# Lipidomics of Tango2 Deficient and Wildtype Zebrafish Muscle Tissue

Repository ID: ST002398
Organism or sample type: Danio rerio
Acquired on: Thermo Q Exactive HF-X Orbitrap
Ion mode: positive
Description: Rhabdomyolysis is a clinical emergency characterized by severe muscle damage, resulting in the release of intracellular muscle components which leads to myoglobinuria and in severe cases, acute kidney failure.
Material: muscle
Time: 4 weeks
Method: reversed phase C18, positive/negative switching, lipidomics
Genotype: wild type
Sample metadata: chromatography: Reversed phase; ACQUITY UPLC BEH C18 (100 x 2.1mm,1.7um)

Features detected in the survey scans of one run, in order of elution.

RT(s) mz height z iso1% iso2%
70 429.2100 2.0e6 - - -
70 253.1954 2.0e6 - - -
70 397.3107 1.8e6 - - -
70 589.2843 1.6e6 - - -
71 593.2534 1.5e7 1 30 -
71 686.3659 4.1e6 - - -
71 477.2310 4.0e6 - - -
71 415.1943 3.6e6 - - -
71 409.1842 3.4e6 - - -
71 453.2100 3.3e6 - - -
71 307.0440 3.3e6 - - -
71 497.2364 3.2e6 - - -
71 541.2621 3.1e6 - - -
71 535.2731 2.9e6 - - -
71 585.2895 2.9e6 - - -
71 571.2728 2.9e6 - - -
71 471.2207 2.8e6 - - -
71 533.2579 2.8e6 - - -
71 357.1516 2.7e6 - - -
71 529.2627 2.6e6 - - -
71 629.3164 2.3e6 - - -
71 670.3624 2.3e6 - - -
71 345.1518 2.3e6 - - -
71 515.2467 2.2e6 - - -
71 397.1842 2.2e6 - - -
71 531.2784 2.1e6 - - -
71 457.2045 2.1e6 - - -
71 318.0813 2.0e6 - - -
71 353.1573 2.0e6 - - -
71 568.4215 1.9e6 - - -
71 295.1155 1.9e6 - - -
71 427.1942 1.8e6 - - -
71 573.2897 1.8e6 - - -
71 575.3048 1.8e6 - - -
71 413.1793 1.8e6 - - -
71 501.2314 1.7e6 - - -
71 485.2362 1.7e6 - - -
71 527.2472 1.6e6 - - -
71 383.1682 1.6e6 - - -
71 411.1998 1.6e6 - - -
71 355.1732 1.6e6 - - -
71 208.1546 1.5e6 - - -
71 339.1418 1.5e6 - - -
72 316.2121 8.9e6 1 21 -
72 491.3140 8.5e6 1 34 -
72 361.1262 7.0e6 - - -
72 373.1263 5.2e6 - - -
72 505.2052 5.2e6 1 27 -
72 403.1942 4.4e6 - - -
72 435.1631 4.1e6 - - -
72 387.1423 4.0e6 - - -
72 447.1631 3.7e6 - - -
72 341.1573 3.5e6 - - -
72 584.4527 3.5e6 1 39 -
72 459.2203 3.3e6 - - -
72 567.2405 3.2e6 - - -
72 503.1902 3.2e6 - - -
72 623.2675 3.1e6 - - -
72 517.2626 3.0e6 - - -
72 625.2819 2.9e6 - - -
72 365.1576 2.8e6 - - -
72 299.0893 2.7e6 - - -
72 461.1800 2.6e6 - - -
72 385.1263 2.4e6 - - -
72 507.2206 2.4e6 - - -
72 681.3084 2.3e6 - - -
72 635.2670 2.3e6 - - -
72 459.1637 2.3e6 - - -
72 579.2407 2.1e6 - - -
72 415.1378 2.1e6 - - -
72 321.1314 2.1e6 - - -
72 693.3083 2.1e6 - - -
72 679.2936 2.0e6 - - -
72 457.2412 2.0e6 - - -
72 664.4111 2.0e6 - - -
72 515.1914 1.9e6 - - -
72 311.0893 1.9e6 - - -
72 565.2255 1.8e6 - - -
72 449.1785 1.8e6 - - -
72 637.2819 1.8e6 - - -
72 591.2413 1.8e6 - - -
72 509.1988 1.7e6 - - -
72 521.1995 1.6e6 - - -
72 545.2012 1.6e6 - - -
72 621.2513 1.5e6 - - -
72 577.2262 1.5e6 - - -
72 417.2102 1.4e6 - - -
72 325.1050 1.4e6 - - -
74 419.1681 1.8e7 1 20 -
74 345.1312 1.7e7 1 17 -
74 477.2102 1.1e7 1 24 -
74 599.3909 1.1e7 1 33 -
74 431.1682 9.1e6 1 18 -
74 357.1312 8.9e6 - - -
74 493.2049 8.8e6 1 23 17
74 471.1998 7.7e6 1 26 -
74 489.2106 7.5e6 1 30 -
74 549.2312 6.9e6 1 26 -
74 551.2465 6.3e6 1 29 -
74 487.1948 6.3e6 1 24 -
